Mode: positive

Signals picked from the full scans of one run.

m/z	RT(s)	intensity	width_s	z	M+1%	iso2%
507.232	912	3.2e2	39	-	-	-
143.962	914	1.3e2	37	-	-	-
112.520	914	9.2e1	36	-	-	-
508.234	914	8.5e1	27	-	-	-
243.879	914	8.0e1	3	-	-	-
799.465	917	1.1e2	13	-	-	-
593.229	918	7.6e2	4	1	39	11
371.082	918	9.6e1	4	-	-	-
559.088	919	2.6e2	3	1	48	34
593.225	919	6.6e2	5	1	46	-
141.986	922	8.7e1	3	-	-	-
334.294	924	1.4e2	4	-	-	-
141.985	927	8.7e1	3	-	-	-
383.253	927	7.8e1	6	-	-	-
243.877	927	7.8e1	10	-	-	-
334.293	930	7.7e1	2	-	-	-
590.517	931	7.7e1	8	-	-	-
141.982	933	8.1e1	23	-	-	-
564.502	940	8.2e1	10	-	-	-
932.548	941	1.1e2	8	1	57	-
937.499	941	4.7e2	12	1	54	22
932.539	941	1.2e2	7	1	53	-
592.527	943	8.6e1	10	1	48	-
578.519	944	8.6e1	23	1	59	-
552.507	945	9.5e1	53	-	-	-
606.547	945	7.8e1	14	-	-	-
592.538	946	8.6e1	3	-	-	-
397.186	947	9.1e1	5	-	-	-
395.196	947	2.1e2	4	-	-	-
564.511	947	8.5e1	6	-	-	-
580.538	948	8.9e1	11	-	-	-
578.514	949	8.2e1	4	-	-	-
564.502	949	8.1e1	10	1	58	-
576.497	950	7.8e1	8	1	54	-
566.519	951	1.0e2	20	-	-	-
592.531	951	1.0e2	20	-	-	-
604.531	952	8.2e1	16	-	-	-
554.516	953	7.7e1	10	-	-	-
576.506	953	8.4e1	17	-	-	-
441.286	955	8.2e1	9	-	-	-
550.484	955	7.6e1	4	-	-	-
284.277	957	9.8e2	4	1	30	-
590.519	957	8.0e1	25	-	-	-
578.522	958	9.9e1	16	-	-	-
250.170	960	1.5e2	3	-	-	-
311.291	961	1.4e3	4	-	-	-
293.271	961	2.7e2	6	-	-	-
367.262	961	2.3e2	4	-	-	-
312.290	962	2.9e2	2	-	-	-
619.565	962	1.6e2	3	-	-	-
310.806	962	1.4e2	3	-	-	-
620.563	962	1.3e2	16	1	45	-
332.277	962	8.7e1	5	-	-	-
222.139	962	1.3e2	3	-	-	-
576.498	963	9.1e1	7	-	-	-
606.545	964	8.7e1	16	1	59	-
592.538	967	9.6e1	4	-	-	-
622.568	967	7.9e1	7	-	-	-
648.588	967	7.8e1	25	-	-	-
580.532	969	9.4e1	23	-	-	-
606.548	970	9.2e1	7	-	-	-
568.535	970	7.9e1	11	-	-	-
337.308	971	5.6e2	3	-	-	-
319.282	971	4.6e2	3	1	30	-
310.297	971	1.7e2	7	-	-	-
290.199	971	1.4e2	4	-	-	-
338.319	971	1.2e2	4	-	-	-
290.194	971	1.2e2	3	-	-	-
578.517	971	9.3e1	27	-	-	-
250.168	971	8.3e1	4	-	-	-
604.532	972	8.5e1	26	-	-	-
592.529	973	1.0e2	17	-	-	-
566.521	973	9.1e1	27	-	-	-
632.558	974	7.7e1	17	-	-	-
633.102	975	1.6e2	3	1	60	42
596.553	975	7.8e1	10	-	-	-
608.560	977	9.0e1	11	-	-	-
606.541	978	8.8e1	11	-	-	-
580.538	979	9.7e1	11	1	46	-
594.547	980	9.0e1	29	-	-	-
580.533	982	9.3e1	18	1	54	-
622.577	983	8.6e1	16	-	-	-
610.135	985	1.1e2	13	-	-	-
564.504	987	9.5e1	10	-	-	-
101.075	991	1.5e2	69	-	-	-
324.310	992	2.4e2	4	-	-	-
648.583	998	8.4e1	18	-	-	-
413.235	1000	1.3e3	3	-	-	-
391.258	1000	5.1e2	3	-	-	-
414.244	1000	3.7e2	4	1	18	-
803.471	1000	2.4e2	3	1	61	-
149.024	1000	1.6e2	4	-	-	-
393.273	1001	3.1e2	4	1	28	-
634.569	1002	8.2e1	32	-	-	-
606.546	1003	8.7e1	27	-	-	-
608.551	1005	8.4e1	5	-	-	-
393.277	1007	7.7e1	3	-	-	-
536.124	1008	1.0e2	4	-	-	-
622.566	1011	8.3e1	7	-	-	-
650.599	1011	7.9e1	12	-	-	-
